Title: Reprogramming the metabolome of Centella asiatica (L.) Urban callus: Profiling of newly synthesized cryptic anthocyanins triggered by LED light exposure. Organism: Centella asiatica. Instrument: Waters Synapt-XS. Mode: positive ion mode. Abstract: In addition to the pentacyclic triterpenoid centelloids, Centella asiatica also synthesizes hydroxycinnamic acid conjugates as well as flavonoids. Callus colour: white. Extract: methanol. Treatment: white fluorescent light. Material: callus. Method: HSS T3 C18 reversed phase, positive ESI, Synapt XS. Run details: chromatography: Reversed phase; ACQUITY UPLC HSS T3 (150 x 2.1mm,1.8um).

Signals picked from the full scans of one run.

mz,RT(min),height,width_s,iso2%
221.042,1.04,2.7e2,2,-
482.072,1.04,2.6e2,3,-
469.143,1.04,2.5e2,3,-
613.220,1.04,2.4e2,3,25
220.047,1.04,2.3e2,4,-
697.303,1.04,2.3e2,1,-
348.077,1.04,2.2e2,1,-
330.104,1.05,3.9e2,3,-
411.130,1.05,2.9e2,4,-
525.712,1.05,3.9e2,5,-
281.094,1.05,3.0e2,2,-
702.325,1.05,2.3e2,2,-
330.100,1.05,4.5e2,3,-
307.109,1.05,4.2e2,3,-
229.078,1.05,2.6e2,3,-
156.090,1.06,6.6e2,9,-
180.102,1.06,4.2e2,6,-
411.135,1.06,3.2e2,4,-
405.219,1.06,2.8e2,3,-
533.696,1.06,3.7e2,2,-
273.106,1.06,3.3e2,3,-
499.155,1.06,2.8e2,3,-
613.212,1.06,2.2e2,2,-
176.136,1.06,6.8e2,4,-
164.088,1.06,5.0e2,7,-
277.122,1.07,2.6e2,2,-
499.148,1.07,2.6e2,1,-
222.080,1.08,6.3e2,4,-
526.202,1.08,2.4e2,2,-
482.065,1.08,2.1e2,1,-
362.186,1.08,3.9e2,1,-
197.065,1.08,7.0e2,4,-
180.100,1.08,3.8e2,3,-
307.105,1.08,2.8e2,2,-
289.112,1.08,2.1e2,1,-
227.038,1.09,2.7e2,2,-
194.060,1.09,5.0e2,2,-
230.064,1.09,3.1e2,2,-
212.072,1.09,2.9e2,2,-
235.025,1.09,2.4e2,4,-
595.129,1.10,2.2e2,2,-
271.096,1.10,2.2e2,2,-
154.063,1.10,7.6e2,3,-
915.286,1.10,3.7e2,3,-
210.033,1.10,2.4e2,1,-
558.169,1.11,4.1e2,8,-
611.117,1.11,3.4e2,3,26
573.147,1.11,2.8e2,4,-
533.689,1.11,2.7e2,1,-
476.213,1.11,2.6e2,2,-
915.301,1.11,2.5e2,3,-
261.056,1.11,2.4e2,4,-
899.303,1.11,3.0e2,5,-
595.143,1.11,2.4e2,4,22
310.130,1.11,2.3e2,1,-
279.116,1.11,6.2e2,10,-
446.227,1.12,3.0e2,2,-
899.323,1.12,2.9e2,3,-
158.093,1.13,5.4e2,2,-
289.116,1.13,3.1e2,4,-
212.027,1.13,3.0e2,4,-
533.717,1.13,2.5e2,3,-
260.075,1.13,2.2e2,3,-
343.152,1.13,4.3e2,10,-
559.163,1.13,2.3e2,2,-
525.212,1.14,4.6e2,4,-
533.701,1.14,3.0e2,10,-
217.035,1.14,2.6e2,2,-
533.717,1.14,2.5e2,3,-
159.092,1.14,2.3e2,2,-
704.760,1.14,2.2e2,3,-
148.073,1.14,5.1e2,13,-
176.127,1.14,5.0e2,3,-
458.150,1.14,3.2e2,12,-
180.102,1.14,2.4e2,3,-
254.110,1.14,2.4e2,2,-
408.066,1.15,3.0e2,3,-
696.790,1.15,2.2e2,4,-
308.548,1.15,2.1e2,2,-
238.108,1.15,2.2e2,2,-
615.088,1.15,2.1e2,7,-
308.118,1.16,5.4e2,12,-
522.248,1.16,2.7e2,5,-
696.287,1.16,3.1e2,7,-
282.105,1.17,2.8e2,7,-
348.102,1.17,2.7e2,3,-
261.064,1.17,2.3e2,4,-
175.039,1.18,7.9e2,7,-
293.122,1.18,2.4e2,7,-
159.090,1.18,2.2e2,3,-
147.041,1.18,5.1e2,6,-
212.024,1.18,3.5e2,3,-
599.099,1.18,3.0e2,3,-
308.046,1.19,7.4e2,8,-
393.074,1.19,2.2e2,5,-
219.117,1.19,4.7e2,4,-
525.218,1.19,2.7e2,2,-
372.148,1.19,2.9e2,3,-
217.042,1.20,2.4e2,7,-
599.108,1.21,3.0e2,8,-
291.036,1.21,2.4e2,3,-
157.027,1.21,5.1e2,8,-
525.206,1.21,3.4e2,4,-
409.060,1.21,5.1e2,10,-
438.010,1.21,4.2e2,8,-
212.025,1.21,4.0e2,4,-
367.148,1.21,3.0e2,3,-
203.117,1.21,2.7e2,5,-
384.117,1.21,2.4e2,6,-
158.099,1.22,6.9e2,6,-
308.547,1.22,2.1e2,3,-
522.256,1.22,2.8e2,5,-
244.147,1.22,2.2e2,5,-
229.140,1.22,2.4e2,3,-
287.077,1.23,7.9e2,8,-
148.074,1.23,4.3e2,4,-
277.126,1.24,5.8e2,4,-
461.251,1.24,2.5e2,2,-
704.270,1.24,4.4e2,7,-
258.169,1.24,2.5e2,4,-
284.127,1.24,4.6e2,2,-
284.121,1.25,7.8e2,4,-
525.216,1.25,3.0e2,2,-
384.109,1.25,2.3e2,1,-
367.145,1.25,2.3e2,3,-
261.056,1.25,2.1e2,2,-
305.053,1.26,7.5e2,4,-
362.134,1.26,3.9e2,2,-
190.085,1.26,2.6e2,1,-
362.625,1.26,2.1e2,5,-
287.077,1.27,6.2e2,4,-
176.127,1.27,4.4e2,7,-
558.183,1.27,2.9e2,4,-
217.100,1.28,2.5e2,9,-
180.101,1.28,2.5e2,5,-
219.048,1.28,2.2e2,3,-
156.092,1.29,2.4e2,3,-
261.060,1.29,2.2e2,4,-
525.214,1.29,2.2e2,1,-
280.116,1.29,2.1e2,4,-
527.201,1.30,4.7e2,4,-
205.136,1.30,3.9e2,2,-
432.208,1.30,2.9e2,8,-
198.114,1.30,2.5e2,6,-
146.105,1.30,5.7e2,2,-
343.147,1.30,2.3e2,2,-
522.247,1.31,6.9e2,3,-
277.124,1.31,2.3e2,2,-
448.203,1.32,3.7e2,9,-
404.211,1.32,3.6e2,2,-
384.181,1.32,2.9e2,4,-
622.317,1.32,3.4e2,2,-
525.214,1.32,2.2e2,1,-
622.301,1.32,3.0e2,1,-
330.118,1.33,2.3e2,3,-
490.229,1.33,2.6e2,3,-
291.154,1.34,4.9e2,2,-
261.057,1.34,2.4e2,3,-
180.101,1.35,2.2e2,4,-
448.207,1.35,2.4e2,6,-
492.223,1.35,3.5e2,3,-
249.080,1.35,3.0e2,3,-
432.202,1.35,2.7e2,3,-
176.125,1.37,4.6e2,4,-
229.170,1.37,2.8e2,4,-
404.208,1.37,2.7e2,5,-
354.137,1.37,2.6e2,6,-
432.207,1.38,3.1e2,3,-
467.117,1.39,2.2e2,2,-
261.059,1.39,2.1e2,4,-
245.097,1.39,3.3e2,9,-
446.187,1.39,2.7e2,5,-
362.186,1.39,2.5e2,6,-
263.108,1.40,3.2e2,3,-
366.136,1.40,4.2e2,3,-
249.083,1.40,3.8e2,2,-
231.068,1.40,3.0e2,3,-
490.220,1.40,2.7e2,3,-
289.115,1.40,2.5e2,3,-
343.149,1.40,2.4e2,6,-
180.103,1.40,2.3e2,8,-
362.125,1.41,3.2e2,3,-
349.099,1.41,2.7e2,3,-
198.112,1.41,2.3e2,1,-
286.115,1.41,2.8e2,2,-
154.063,1.41,2.8e2,2,-
522.250,1.42,3.6e2,3,-
197.064,1.43,5.2e2,2,-
492.216,1.43,4.8e2,4,-
168.080,1.43,2.5e2,1,-
349.164,1.43,5.3e2,1,-
310.140,1.43,3.3e2,3,-
159.099,1.43,3.1e2,2,-
407.069,1.43,5.6e2,12,-
446.181,1.43,2.9e2,5,-
308.046,1.44,3.6e2,3,-
439.012,1.44,2.6e2,5,-
217.104,1.44,2.4e2,3,-
192.105,1.44,3.0e2,5,-
233.004,1.44,2.9e2,3,-
557.165,1.44,2.5e2,4,-
233.011,1.45,3.3e2,2,-
460.246,1.45,4.8e2,2,-
305.058,1.45,2.2e2,1,-
206.083,1.45,3.2e2,5,-
232.014,1.45,2.9e2,5,-
147.041,1.45,2.8e2,6,-
490.213,1.45,2.7e2,3,-
307.140,1.46,3.6e2,4,-
174.103,1.46,2.3e2,2,-
220.101,1.48,4.8e2,5,-
325.136,1.48,4.4e2,2,-
174.100,1.48,3.2e2,12,-
366.140,1.48,3.9e2,11,-
256.149,1.49,3.3e2,3,-
212.023,1.49,2.4e2,4,-
290.156,1.49,2.3e2,4,-
176.130,1.49,2.8e2,3,-
343.151,1.49,2.3e2,3,-
192.121,1.50,2.4e2,3,-
286.118,1.50,3.0e2,5,-
557.154,1.50,2.6e2,3,-
557.166,1.51,2.8e2,2,-
229.175,1.51,2.9e2,9,-
325.140,1.51,3.8e2,8,-
280.115,1.51,2.2e2,2,-
287.076,1.52,3.8e2,7,-
290.161,1.52,2.1e2,3,-
284.123,1.53,3.1e2,5,-
157.027,1.53,4.7e2,13,-
557.169,1.53,2.3e2,8,-
286.115,1.53,3.2e2,4,-
280.121,1.54,2.2e2,7,-
158.099,1.54,5.0e2,5,-
348.099,1.54,3.7e2,9,-
429.015,1.54,2.4e2,5,-
366.144,1.54,2.3e2,2,-
284.118,1.55,2.4e2,4,-
362.185,1.56,2.4e2,4,-
192.114,1.56,2.3e2,1,-
310.134,1.56,4.5e2,4,-
176.126,1.56,2.6e2,4,-
287.071,1.56,2.4e2,3,-
158.103,1.57,4.6e2,3,-
429.009,1.57,2.7e2,2,-
212.025,1.57,2.3e2,9,-
232.012,1.57,2.5e2,6,-
259.115,1.58,5.7e2,6,-
438.016,1.58,5.5e2,5,-
308.048,1.58,3.6e2,5,-
233.010,1.58,2.7e2,10,-
394.017,1.59,2.4e2,2,-
175.038,1.59,3.7e2,6,-
409.056,1.60,6.9e2,12,-
310.124,1.60,4.2e2,1,-
374.138,1.60,3.0e2,2,-
438.009,1.61,6.6e2,13,-
287.081,1.61,3.0e2,3,-
374.142,1.62,2.9e2,2,-
277.119,1.62,2.4e2,5,-
310.129,1.63,3.7e2,3,-
287.076,1.64,2.6e2,3,-
224.146,1.64,2.4e2,7,-
235.139,1.64,6.8e2,14,-
349.165,1.64,6.4e2,5,-
192.106,1.64,5.5e2,2,-
192.103,1.64,5.8e2,5,-
374.135,1.66,2.3e2,2,-
250.059,1.66,2.8e2,5,-
222.079,1.68,3.4e2,6,-
280.123,1.69,2.4e2,2,-
245.098,1.70,2.3e2,1,-
211.081,1.71,2.9e2,3,-
525.251,1.72,4.3e2,9,-
349.163,1.72,2.7e2,4,-
147.088,1.72,2.2e2,1,-
374.139,1.74,2.6e2,1,-
211.083,1.74,2.5e2,3,-
280.119,1.74,2.2e2,2,-
252.129,1.75,2.3e2,5,-
287.076,1.77,2.4e2,1,-
275.156,1.77,5.0e2,4,-
288.135,1.78,4.5e2,2,-
193.053,1.79,3.5e2,2,-
406.180,1.79,2.9e2,3,-
220.102,1.79,2.4e2,3,-
280.121,1.80,2.3e2,5,-
241.178,1.80,2.4e2,4,-
332.163,1.80,2.3e2,5,-
148.053,1.81,3.5e2,5,-
235.141,1.82,3.8e2,3,-
366.134,1.82,3.0e2,8,-
361.183,1.82,2.9e2,4,-
229.175,1.82,2.8e2,4,-
215.159,1.82,2.5e2,6,-
220.098,1.82,2.4e2,2,-
361.195,1.83,2.6e2,2,-
219.157,1.83,2.6e2,2,-
361.189,1.86,3.1e2,3,-
366.130,1.87,4.5e2,5,-
224.153,1.87,5.1e2,5,-
220.101,1.89,4.7e2,8,-
245.134,1.89,3.6e2,17,-
175.132,1.90,6.0e2,8,-
478.231,1.91,3.5e2,2,-
454.187,1.92,3.6e2,6,-
229.171,1.92,2.4e2,6,-
280.118,1.92,2.6e2,5,-
478.238,1.93,3.6e2,2,-
374.141,1.93,2.1e2,3,-
184.100,1.95,2.5e2,3,-
478.231,1.95,3.6e2,2,-
365.133,1.96,4.5e2,2,-
234.138,1.96,2.1e2,2,-
215.033,1.96,3.5e2,3,-
259.113,1.97,3.4e2,3,-
252.128,1.98,2.4e2,14,-
288.131,1.98,3.1e2,3,-
174.090,1.99,2.2e2,2,-
478.235,2.00,2.2e2,3,-
215.033,2.00,2.6e2,2,-
241.175,2.00,2.2e2,7,-
224.151,2.01,3.2e2,5,-
224.092,2.01,2.4e2,1,-
172.075,2.02,2.6e2,3,-
236.141,2.02,2.3e2,4,-
365.135,2.02,2.4e2,2,-
365.139,2.04,2.6e2,3,-
360.179,2.05,5.5e2,8,-
234.136,2.06,3.4e2,7,-
164.069,2.07,3.2e2,11,-
308.116,2.08,3.0e2,5,-
226.174,2.08,6.8e2,14,-
369.159,2.09,4.5e2,5,20
248.053,2.09,3.2e2,6,-
241.175,2.09,3.0e2,14,-
170.059,2.10,7.2e2,4,-
181.068,2.10,3.1e2,6,-
248.051,2.10,2.4e2,7,-
525.253,2.10,2.6e2,2,-
280.121,2.10,2.4e2,13,-
332.599,2.11,2.3e2,2,-
241.172,2.12,2.1e2,2,-
316.140,2.13,2.1e2,7,-
332.590,2.14,4.2e2,4,-
174.092,2.14,3.0e2,6,-
525.243,2.16,3.4e2,9,-
333.169,2.16,2.4e2,3,-
354.314,2.16,2.4e2,10,-
147.056,2.16,2.4e2,3,-
413.196,2.17,2.2e2,2,-
190.088,2.18,2.8e2,5,-
224.147,2.19,2.7e2,17,-
440.200,2.19,2.2e2,3,-
221.112,2.19,2.4e2,8,-
245.130,2.23,2.6e2,2,-
245.135,2.24,3.3e2,2,-
175.131,2.24,2.2e2,3,-
214.089,2.25,7.6e2,5,-
221.109,2.25,2.8e2,3,-
183.095,2.25,2.8e2,2,-
245.138,2.26,2.4e2,2,-
232.103,2.27,3.7e2,3,-
280.119,2.27,3.1e2,4,-
175.137,2.28,2.4e2,3,-
158.975,2.28,2.4e2,5,-
322.132,2.29,3.4e2,6,-
158.108,2.29,2.4e2,3,-
229.174,2.30,7.6e2,12,-
201.105,2.32,4.9e2,7,-
360.179,2.32,3.5e2,1,-
241.172,2.32,2.9e2,8,-
183.095,2.33,3.5e2,5,-
280.122,2.35,2.4e2,6,-
370.239,2.36,2.5e2,5,-
231.117,2.37,4.4e2,8,-
183.093,2.37,3.2e2,4,-
362.219,2.38,3.2e2,4,-
237.144,2.39,2.1e2,1,-
474.258,2.41,5.5e2,17,-
241.172,2.41,3.0e2,3,-
370.235,2.43,2.2e2,4,-
220.101,2.46,4.3e2,6,-
319.178,2.46,4.5e2,3,-
188.071,2.47,3.2e2,4,-
351.206,2.47,2.4e2,6,-
315.155,2.47,3.3e2,8,-
241.176,2.47,3.2e2,8,-
319.175,2.49,3.4e2,2,-
229.174,2.50,8.0e2,30,-
280.088,2.50,2.3e2,3,-
307.103,2.51,2.4e2,3,-
280.118,2.53,2.3e2,3,-
207.060,2.54,2.1e2,5,-
307.113,2.55,2.4e2,1,-
241.174,2.55,3.1e2,1,-
182.097,2.56,2.3e2,5,-
277.105,2.56,2.2e2,4,-
237.107,2.59,7.1e2,14,-
370.240,2.60,3.2e2,7,-
